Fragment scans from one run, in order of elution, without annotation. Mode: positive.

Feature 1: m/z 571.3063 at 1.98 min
187.107 136;
213.087 133;
215.139 433;
217.134 86;
230.114 1000;
231.116 96;
243.133 200;
244.130 79;
331.159 82;
428.212 134

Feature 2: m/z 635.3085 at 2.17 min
147.077 195;
181.097 242;
215.139 290;
244.128 810;
244.164 484;
245.095 269;
328.165 298;
341.181 1000;
342.184 214;
392.163 368

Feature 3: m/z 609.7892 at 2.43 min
169.134 52;
195.076 58;
196.060 101;
213.087 79;
215.139 1000;
216.142 110;
217.134 144;
244.165 374;
277.086 143;
488.284 117

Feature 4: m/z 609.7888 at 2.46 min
167.081 78;
195.076 62;
196.060 94;
213.087 73;
215.139 1000;
216.141 148;
217.133 165;
244.166 297;
277.085 107;
488.285 107

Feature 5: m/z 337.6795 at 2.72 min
84.045 122;
130.050 674;
136.076 667;
143.118 838;
147.077 715;
227.103 351;
233.129 726;
244.130 1000;
245.133 130;
261.124 231

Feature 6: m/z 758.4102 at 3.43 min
211.145 223;
212.104 343;
217.133 236;
229.155 808;
245.115 1000;
326.208 494;
440.251 323;
441.254 166;
489.236 238;
560.270 199

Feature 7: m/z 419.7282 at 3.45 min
155.083 1000;
183.150 646;
213.088 336;
217.135 591;
230.115 795;
240.171 201;
245.129 341;
252.135 277;
337.225 378;
399.203 206

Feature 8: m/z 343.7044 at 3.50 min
112.088 442;
127.087 227;
155.083 336;
169.109 798;
186.136 597;
197.104 488;
214.131 1000;
217.135 221;
229.156 322;
311.185 201

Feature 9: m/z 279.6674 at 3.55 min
103.054 257;
120.081 1000;
121.084 146;
166.086 85;
169.135 74;
171.149 390;
182.119 296;
183.119 68;
199.144 222;
263.142 135

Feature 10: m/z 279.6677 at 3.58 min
91.055 131;
103.056 206;
120.081 1000;
144.080 104;
171.149 470;
182.119 163;
199.145 210;
200.145 120;
231.117 118;
263.137 129

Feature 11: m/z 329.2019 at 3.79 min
103.054 69;
120.081 400;
169.133 221;
171.149 1000;
172.152 65;
197.128 187;
199.145 747;
200.145 131;
263.139 377;
280.202 126

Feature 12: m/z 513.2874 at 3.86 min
120.080 373;
171.150 284;
195.112 201;
217.134 289;
245.116 1000;
246.119 130;
342.181 343;
427.268 210;
455.265 311;
472.292 143

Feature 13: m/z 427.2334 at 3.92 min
130.065 920;
169.076 402;
197.129 342;
199.108 296;
225.138 300;
263.138 342;
296.196 272;
298.175 1000;
314.149 283;
397.245 330

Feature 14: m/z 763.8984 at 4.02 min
147.076 215;
183.149 84;
244.129 1000;
245.131 198;
263.139 76;
326.206 180;
337.222 131;
360.190 84;
365.218 111;
656.324 104

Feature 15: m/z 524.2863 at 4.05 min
155.061 323;
169.076 658;
181.097 516;
215.138 943;
225.139 662;
266.127 408;
282.160 794;
310.154 1000;
395.228 473;
411.202 426

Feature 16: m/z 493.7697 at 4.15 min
116.071 705;
136.076 1000;
155.082 747;
183.148 612;
217.134 820;
229.154 536;
235.144 473;
245.128 615;
337.221 546;
399.200 441

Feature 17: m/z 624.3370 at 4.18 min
229.154 21;
331.954 22;
393.970 29;
455.988 27;
475.992 27;
477.990 52;
540.005 111;
541.006 19;
558.015 39;
622.029 1000

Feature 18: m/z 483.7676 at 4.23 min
169.134 1000;
183.147 365;
197.129 804;
229.153 301;
263.139 713;
296.195 667;
310.139 235;
360.192 596;
395.264 302;
409.207 299

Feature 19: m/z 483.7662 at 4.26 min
110.072 230;
120.081 410;
140.070 297;
169.133 629;
197.129 1000;
229.154 296;
263.140 802;
296.197 537;
360.189 331;
395.265 286

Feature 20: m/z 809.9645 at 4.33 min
195.112 61;
200.138 93;
228.135 49;
229.154 61;
263.139 482;
264.142 118;
360.192 1000;
361.194 236;
362.198 52;
638.349 67

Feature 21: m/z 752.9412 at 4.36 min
126.055 52;
183.150 78;
211.143 84;
229.155 76;
263.139 517;
264.142 88;
308.193 71;
360.191 1000;
361.194 206;
751.433 56

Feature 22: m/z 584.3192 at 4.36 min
116.070 142;
183.149 564;
184.153 89;
211.144 441;
229.154 143;
231.124 1000;
232.126 158;
259.119 372;
326.207 181;
360.191 165

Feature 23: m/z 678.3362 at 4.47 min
116.070 106;
183.149 752;
211.144 634;
229.154 245;
258.062 210;
325.140 1000;
326.143 214;
326.207 283;
353.134 534;
450.187 116

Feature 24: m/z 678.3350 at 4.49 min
183.150 587;
211.144 524;
229.154 159;
258.062 206;
325.140 1000;
326.143 208;
326.207 240;
353.136 441;
354.137 110;
450.186 113

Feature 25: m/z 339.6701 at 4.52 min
116.070 216;
167.061 281;
185.071 233;
212.056 119;
231.123 190;
240.051 373;
257.076 128;
258.062 615;
325.139 1000;
326.141 127

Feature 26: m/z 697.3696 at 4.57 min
211.123 111;
229.154 60;
263.140 483;
264.141 116;
310.192 138;
326.206 49;
338.186 214;
339.188 58;
360.192 1000;
361.193 212

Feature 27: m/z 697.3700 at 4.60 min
183.152 102;
211.129 107;
229.154 321;
263.139 392;
264.142 144;
310.188 150;
326.204 159;
338.183 142;
360.190 1000;
361.193 184

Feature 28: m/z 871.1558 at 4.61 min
169.132 348;
227.101 541;
229.155 684;
326.210 393;
340.163 408;
344.177 1000;
345.182 343;
360.191 518;
453.245 397;
583.324 580

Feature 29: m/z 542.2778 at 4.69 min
116.071 403;
136.077 1000;
155.082 344;
183.148 528;
213.089 718;
217.134 346;
229.152 359;
266.129 390;
312.155 301;
337.221 386

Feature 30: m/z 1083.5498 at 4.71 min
326.208 87;
337.224 142;
360.195 95;
365.218 131;
577.299 76;
609.340 108;
719.336 84;
720.350 78;
1055.562 93;
1083.552 1000

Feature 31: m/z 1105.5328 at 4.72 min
183.148 28;
229.155 48;
244.128 26;
314.164 29;
326.207 27;
360.191 34;
1083.548 29;
1084.553 47;
1085.554 59;
1105.531 1000

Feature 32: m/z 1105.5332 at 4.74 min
183.158 73;
211.141 85;
229.156 109;
244.136 114;
314.161 70;
315.179 69;
326.205 143;
459.295 73;
1084.542 70;
1105.531 1000

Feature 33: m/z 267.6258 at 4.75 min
105.069 288;
110.071 433;
111.076 102;
140.050 277;
167.060 1000;
168.062 199;
185.072 657;
186.075 101;
212.080 162;
213.062 95

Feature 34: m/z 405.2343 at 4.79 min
130.063 172;
195.149 77;
211.179 94;
214.120 1000;
215.123 164;
223.144 270;
229.133 170;
243.147 167;
324.205 130;
342.215 96

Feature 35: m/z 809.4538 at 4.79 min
244.129 1000;
245.129 142;
293.185 164;
324.205 167;
352.201 174;
520.322 131;
548.322 356;
549.325 161;
791.444 355;
792.444 214

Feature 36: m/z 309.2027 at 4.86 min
144.080 54;
149.107 619;
163.123 149;
164.130 1000;
165.139 112;
197.110 369;
252.150 59;
266.163 101;
294.159 325;
309.202 99

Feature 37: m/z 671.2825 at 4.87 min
116.070 272;
183.149 318;
211.144 314;
229.152 925;
233.190 347;
252.076 557;
278.092 1000;
296.098 690;
326.207 321;
425.127 482

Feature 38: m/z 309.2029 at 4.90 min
123.043 218;
136.076 384;
147.047 127;
149.107 621;
164.131 1000;
165.055 230;
182.083 152;
197.110 118;
266.162 176;
294.158 350

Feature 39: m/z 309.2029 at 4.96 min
110.072 300;
165.101 407;
167.117 147;
192.078 596;
193.095 801;
221.116 194;
235.121 145;
264.170 1000;
265.174 190;
309.204 422

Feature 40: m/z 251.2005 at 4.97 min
94.031 580;
95.084 566;
109.108 677;
111.079 580;
112.040 818;
119.087 664;
122.024 1000;
189.100 633;
207.111 969;
239.048 912

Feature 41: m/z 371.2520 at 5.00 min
95.084 225;
97.101 276;
109.099 409;
133.060 822;
167.059 555;
185.074 340;
195.052 332;
213.063 268;
224.081 1000;
308.220 896

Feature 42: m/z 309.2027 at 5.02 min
81.045 135;
91.056 150;
102.057 150;
121.110 152;
123.093 135;
129.102 142;
164.867 136;
195.057 174;
207.035 133;
309.203 1000

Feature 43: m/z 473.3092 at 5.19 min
84.044 226;
126.056 942;
138.056 594;
144.066 469;
168.067 290;
186.074 237;
204.087 549;
330.122 912;
331.124 335;
473.305 1000

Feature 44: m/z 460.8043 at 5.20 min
116.069 165;
120.080 123;
183.150 112;
229.151 116;
244.130 234;
246.141 169;
322.271 235;
340.281 1000;
341.290 148;
453.364 107

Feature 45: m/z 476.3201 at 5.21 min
84.045 181;
116.071 111;
126.055 873;
138.055 1000;
144.065 323;
168.065 479;
185.074 89;
186.075 293;
204.087 723;
252.073 109

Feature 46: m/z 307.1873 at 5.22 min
129.100 104;
205.075 1000;
206.078 145;
233.070 441;
234.074 106;
261.065 652;
262.071 108;
279.076 764;
289.057 94;
307.187 280

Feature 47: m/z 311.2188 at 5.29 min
84.084 69;
108.042 63;
110.074 77;
114.036 53;
131.057 64;
152.019 52;
170.063 51;
201.075 111;
291.158 67;
311.218 1000

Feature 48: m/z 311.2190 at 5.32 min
93.075 114;
109.026 116;
126.088 119;
129.100 136;
130.067 116;
153.092 117;
168.062 133;
178.127 172;
231.793 126;
311.219 1000

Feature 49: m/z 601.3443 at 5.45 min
126.055 314;
134.061 108;
151.086 173;
206.020 171;
249.062 252;
311.219 1000;
312.221 212;
332.251 101;
350.265 309;
509.300 103

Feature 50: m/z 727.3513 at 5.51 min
183.150 397;
211.143 434;
212.146 114;
307.081 123;
326.207 281;
374.160 1000;
375.164 273;
402.156 545;
403.155 137;
499.203 141

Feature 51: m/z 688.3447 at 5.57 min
116.070 120;
183.149 725;
211.144 687;
268.071 312;
326.207 260;
335.150 1000;
336.152 214;
363.144 610;
364.147 198;
460.197 156

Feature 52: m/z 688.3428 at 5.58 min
116.071 163;
183.149 790;
211.144 672;
250.061 146;
268.070 312;
326.206 218;
335.150 1000;
336.152 192;
363.144 617;
460.197 147

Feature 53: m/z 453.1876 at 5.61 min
107.088 99;
120.082 148;
129.105 95;
169.105 100;
185.069 85;
239.153 72;
279.137 81;
319.111 106;
342.995 70;
453.186 1000

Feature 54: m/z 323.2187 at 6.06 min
140.051 67;
167.060 1000;
181.075 59;
185.070 938;
195.055 118;
212.081 138;
213.065 442;
224.089 78;
262.132 85;
280.145 584

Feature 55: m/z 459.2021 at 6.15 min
134.053 137;
167.060 173;
168.060 225;
185.071 162;
248.121 168;
266.127 1000;
267.126 150;
279.192 151;
294.120 145;
313.161 143

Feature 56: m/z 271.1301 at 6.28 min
81.074 737;
96.090 562;
97.996 623;
102.091 588;
123.046 562;
165.102 605;
167.055 824;
174.926 658;
186.220 1000;
255.139 816

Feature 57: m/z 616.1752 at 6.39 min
144.072 173;
199.101 142;
229.150 226;
367.253 140;
539.999 285;
557.165 462;
558.005 148;
558.174 232;
614.190 179;
616.174 1000

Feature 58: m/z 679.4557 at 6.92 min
165.153 73;
198.869 67;
241.084 63;
293.211 75;
365.128 87;
366.141 74;
419.179 87;
421.098 63;
479.282 69;
679.456 1000

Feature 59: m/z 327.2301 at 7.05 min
120.845 50;
123.042 50;
156.149 57;
181.079 51;
244.034 52;
263.888 55;
271.076 53;
272.134 60;
325.213 107;
327.228 1000

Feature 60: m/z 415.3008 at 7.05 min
107.090 86;
122.069 86;
135.096 77;
160.000 126;
189.914 93;
194.037 91;
207.003 79;
253.085 81;
302.201 90;
415.301 1000

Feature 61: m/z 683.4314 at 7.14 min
185.156 39;
249.223 40;
276.060 42;
301.137 63;
346.993 39;
403.094 42;
405.164 44;
459.848 40;
486.095 52;
683.432 1000

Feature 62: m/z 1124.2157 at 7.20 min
183.147 741;
213.088 781;
275.103 607;
358.140 443;
383.192 403;
388.185 642;
501.271 646;
558.291 1000;
559.295 498;
671.377 599

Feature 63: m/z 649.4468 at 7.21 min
129.045 88;
184.079 73;
221.136 67;
244.132 105;
245.141 74;
301.141 77;
327.223 84;
331.167 81;
355.191 91;
649.448 1000

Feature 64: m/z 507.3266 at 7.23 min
95.086 37;
142.062 78;
196.128 37;
211.147 43;
230.035 40;
293.208 39;
381.181 54;
415.184 38;
421.213 49;
507.327 1000

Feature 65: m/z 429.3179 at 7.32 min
81.067 28;
84.083 29;
105.075 27;
151.082 29;
173.127 38;
324.320 72;
325.321 44;
355.200 36;
409.392 35;
429.316 1000

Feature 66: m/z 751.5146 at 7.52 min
114.089 65;
115.081 64;
158.093 65;
175.092 69;
244.134 66;
301.133 86;
321.236 112;
327.226 88;
445.109 96;
751.511 1000

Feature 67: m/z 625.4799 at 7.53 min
327.228 117;
331.954 57;
393.970 40;
455.980 48;
475.990 49;
477.991 79;
540.004 182;
558.019 59;
622.029 1000;
623.030 523

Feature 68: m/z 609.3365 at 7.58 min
151.106 23;
164.920 23;
324.269 22;
327.225 127;
328.225 81;
329.226 30;
335.082 23;
343.221 24;
467.383 25;
609.338 1000

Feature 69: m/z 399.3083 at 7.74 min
85.030 60;
102.055 51;
115.965 118;
149.133 54;
167.113 58;
227.231 48;
251.069 49;
279.240 66;
308.984 54;
399.307 1000

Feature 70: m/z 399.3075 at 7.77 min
100.957 112;
110.076 87;
115.959 92;
133.966 110;
145.098 95;
162.956 98;
173.133 112;
285.261 94;
302.153 94;
399.308 1000

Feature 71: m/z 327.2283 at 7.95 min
95.103 159;
107.092 159;
121.100 218;
137.069 207;
180.900 159;
187.117 170;
266.293 163;
311.255 195;
325.222 322;
327.229 1000

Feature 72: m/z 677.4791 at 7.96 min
229.119 32;
305.253 42;
327.225 34;
347.252 31;
349.270 41;
350.270 37;
351.248 93;
373.234 55;
674.698 32;
677.477 1000

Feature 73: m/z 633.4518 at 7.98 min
109.100 26;
123.115 27;
241.047 27;
301.139 38;
305.246 50;
327.228 55;
329.228 31;
351.252 65;
482.796 29;
633.454 1000

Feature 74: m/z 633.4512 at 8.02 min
184.899 156;
301.138 525;
303.222 143;
305.248 200;
328.233 183;
348.160 147;
351.250 363;
352.247 250;
514.728 149;
633.449 1000

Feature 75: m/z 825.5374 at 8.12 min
351.251 440;
352.251 128;
353.254 57;
373.229 58;
441.220 114;
497.277 1000;
497.367 77;
498.280 375;
499.290 86;
619.164 61

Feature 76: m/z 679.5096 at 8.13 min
84.083 44;
272.138 43;
305.243 183;
306.249 76;
349.276 63;
351.250 1000;
351.329 43;
352.251 215;
353.265 95;
405.108 45

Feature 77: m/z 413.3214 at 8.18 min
145.102 103;
150.072 112;
188.070 99;
190.131 99;
246.119 143;
264.202 111;
301.133 139;
350.248 99;
370.154 109;
413.322 1000

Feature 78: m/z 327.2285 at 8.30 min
95.086 288;
135.085 103;
171.112 117;
189.129 102;
231.109 105;
231.140 97;
253.129 109;
325.231 172;
325.266 126;
327.230 1000

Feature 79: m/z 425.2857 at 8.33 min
95.086 147;
126.978 104;
145.016 112;
171.083 124;
200.858 122;
253.129 102;
259.167 104;
271.206 107;
344.196 111;
425.286 1000

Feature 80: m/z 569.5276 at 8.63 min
98.055 156;
138.141 132;
169.146 140;
184.892 147;
219.168 138;
266.929 140;
284.290 246;
317.252 182;
551.530 188;
569.528 1000

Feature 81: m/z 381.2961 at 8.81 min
95.086 671;
109.098 950;
111.113 557;
167.136 829;
214.249 1000;
253.169 600;
303.304 807;
321.157 793;
338.334 914;
339.220 593

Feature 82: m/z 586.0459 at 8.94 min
217.122 123;
271.967 108;
286.157 118;
297.135 109;
455.980 227;
558.016 1000;
559.012 245;
583.533 129;
584.545 274;
586.043 320

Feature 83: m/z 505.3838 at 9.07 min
105.073 135;
146.083 109;
184.880 92;
205.159 92;
215.091 98;
263.111 103;
266.251 101;
279.194 95;
461.392 101;
505.385 1000

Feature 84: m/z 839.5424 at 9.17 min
142.028 275;
151.083 177;
166.024 316;
168.067 1000;
184.036 312;
193.099 438;
249.063 339;
273.055 248;
309.081 257;
327.091 213

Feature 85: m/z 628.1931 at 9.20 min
223.062 837;
225.043 230;
281.051 308;
285.010 457;
286.010 212;
299.060 433;
355.068 1000;
356.066 364;
357.067 260;
371.098 249

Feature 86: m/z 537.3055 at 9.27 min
135.088 161;
151.157 168;
173.098 135;
211.150 175;
255.016 159;
256.263 173;
311.293 180;
378.934 240;
535.308 280;
537.308 1000

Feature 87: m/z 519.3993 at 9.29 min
102.061 58;
167.109 51;
187.119 58;
212.127 52;
279.191 506;
279.279 52;
295.225 71;
326.264 71;
399.263 54;
519.398 1000

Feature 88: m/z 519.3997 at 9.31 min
235.099 92;
268.802 98;
279.186 150;
280.192 107;
291.108 84;
303.230 78;
326.267 91;
351.242 92;
517.343 106;
519.399 1000

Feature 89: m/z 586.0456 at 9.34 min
143.998 209;
145.126 127;
189.161 132;
331.955 129;
371.967 139;
393.968 212;
455.981 159;
558.012 1000;
559.010 204;
586.052 293

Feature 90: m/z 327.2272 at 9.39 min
95.087 170;
101.093 172;
102.095 166;
135.120 164;
197.122 157;
231.181 184;
284.289 321;
285.281 229;
286.278 159;
327.226 1000

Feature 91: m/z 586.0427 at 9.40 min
177.126 129;
308.986 127;
331.948 176;
431.253 138;
455.987 372;
475.986 237;
539.996 199;
558.015 1000;
559.017 205;
586.041 312

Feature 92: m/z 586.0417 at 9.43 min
280.170 90;
351.953 110;
352.020 95;
413.972 157;
417.223 126;
455.995 127;
475.987 123;
558.015 1000;
559.021 140;
586.050 260

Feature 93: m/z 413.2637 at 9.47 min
95.089 148;
109.098 166;
163.151 112;
189.017 211;
201.128 125;
301.140 380;
302.146 129;
410.472 169;
411.480 166;
413.261 1000

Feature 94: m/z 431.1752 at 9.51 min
134.076 35;
163.143 50;
191.126 33;
200.148 29;
273.148 30;
415.150 78;
416.155 36;
417.151 41;
429.318 32;
431.174 1000

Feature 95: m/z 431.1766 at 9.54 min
143.088 65;
164.986 108;
247.918 64;
262.086 66;
300.947 63;
373.326 63;
410.329 92;
415.151 74;
416.146 103;
431.175 1000

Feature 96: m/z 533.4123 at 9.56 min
91.060 99;
101.075 79;
138.057 80;
163.102 102;
279.189 79;
293.210 171;
294.208 85;
340.277 120;
531.375 97;
533.415 1000

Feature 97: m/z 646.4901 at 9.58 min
100.114 67;
118.087 60;
119.083 58;
130.044 55;
211.144 61;
321.228 76;
343.215 63;
503.366 68;
603.327 58;
646.490 1000

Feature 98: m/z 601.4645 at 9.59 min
104.054 34;
150.101 32;
173.080 30;
268.809 28;
295.042 30;
317.181 30;
327.228 46;
352.053 30;
558.008 63;
601.462 1000

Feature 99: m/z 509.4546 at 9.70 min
89.060 680;
114.095 680;
118.081 585;
133.088 932;
149.136 633;
163.144 1000;
219.209 762;
237.225 939;
238.226 782;
283.266 578

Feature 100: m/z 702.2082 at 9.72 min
223.062 488;
266.996 219;
281.050 333;
285.008 231;
299.059 559;
355.068 1000;
356.068 411;
359.025 375;
371.102 215;
429.086 349

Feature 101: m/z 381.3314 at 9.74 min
95.087 113;
108.884 100;
111.115 115;
149.135 136;
170.158 118;
215.146 103;
257.240 116;
301.150 107;
338.341 160;
381.334 1000

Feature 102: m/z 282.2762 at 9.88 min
91.057 329;
105.071 724;
113.026 386;
145.105 719;
150.028 487;
159.078 1000;
173.128 456;
212.081 412;
240.271 342;
242.115 355

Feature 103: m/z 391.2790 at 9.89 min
98.984 111;
133.104 118;
149.024 1000;
153.074 158;
211.146 170;
212.104 108;
303.227 118;
335.350 116;
389.242 149;
389.276 120

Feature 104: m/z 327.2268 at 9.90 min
95.084 81;
173.124 89;
184.111 81;
186.133 79;
186.226 84;
256.259 134;
282.273 82;
283.203 94;
325.219 140;
327.227 1000

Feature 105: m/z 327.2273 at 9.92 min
97.100 120;
98.988 118;
196.066 128;
201.963 115;
217.130 133;
243.894 176;
256.269 260;
284.288 147;
325.212 162;
327.224 1000

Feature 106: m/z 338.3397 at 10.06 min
93.073 280;
96.944 145;
97.103 158;
103.053 139;
113.062 149;
114.094 152;
123.111 211;
161.070 137;
161.128 137;
338.341 1000

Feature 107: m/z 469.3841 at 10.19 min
139.112 82;
180.969 80;
222.192 77;
233.129 94;
277.174 91;
279.067 87;
305.096 76;
398.240 82;
466.547 96;
469.381 1000

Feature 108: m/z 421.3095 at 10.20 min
82.951 33;
150.023 33;
150.108 33;
309.182 110;
309.232 33;
310.182 39;
365.245 240;
366.246 126;
419.269 35;
421.308 1000

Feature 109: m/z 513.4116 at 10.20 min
124.090 75;
124.113 75;
255.105 70;
283.253 80;
284.187 82;
326.801 70;
363.789 78;
381.789 118;
511.256 79;
513.408 1000

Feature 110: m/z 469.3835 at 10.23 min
80.950 77;
202.172 74;
211.153 71;
243.085 73;
301.133 91;
339.173 73;
341.259 76;
467.194 94;
467.518 85;
469.384 1000

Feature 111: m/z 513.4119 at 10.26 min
120.042 100;
169.164 90;
173.138 73;
244.102 85;
285.160 74;
289.794 83;
290.835 79;
336.791 95;
426.798 103;
513.410 1000

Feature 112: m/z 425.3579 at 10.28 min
145.131 122;
155.001 93;
174.012 110;
182.145 96;
203.018 96;
256.256 102;
310.141 103;
377.263 136;
379.269 98;
425.361 1000

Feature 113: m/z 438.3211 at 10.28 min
138.962 95;
151.116 78;
205.117 124;
208.112 94;
221.103 95;
296.148 108;
367.236 1000;
367.301 97;
368.236 294;
419.264 79

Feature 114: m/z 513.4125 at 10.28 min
131.162 70;
165.091 74;
196.066 69;
283.272 98;
343.231 104;
375.273 71;
426.799 80;
511.348 82;
511.402 77;
513.409 1000

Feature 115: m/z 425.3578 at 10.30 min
111.113 124;
123.088 117;
137.062 119;
170.997 116;
212.241 121;
233.138 124;
247.074 126;
392.379 119;
423.303 175;
425.356 1000

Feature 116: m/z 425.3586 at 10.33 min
95.088 119;
105.038 148;
109.101 174;
123.077 139;
153.143 121;
166.979 115;
180.985 200;
189.162 121;
195.120 123;
425.359 1000

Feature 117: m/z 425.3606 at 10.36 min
90.058 95;
100.071 89;
101.057 94;
116.070 74;
127.114 75;
194.023 76;
207.106 76;
302.152 86;
382.220 93;
425.359 1000

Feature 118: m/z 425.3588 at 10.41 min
93.069 105;
110.070 104;
119.083 118;
124.087 117;
138.052 113;
152.114 122;
189.009 130;
199.028 102;
203.019 112;
425.357 1000

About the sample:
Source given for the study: environmental samples
Acquired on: maXis
Preparation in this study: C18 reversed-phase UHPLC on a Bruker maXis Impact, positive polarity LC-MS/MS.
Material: bacterial isolate
Setting: cave
Title: Cave Bacteria Metabolic Profiling
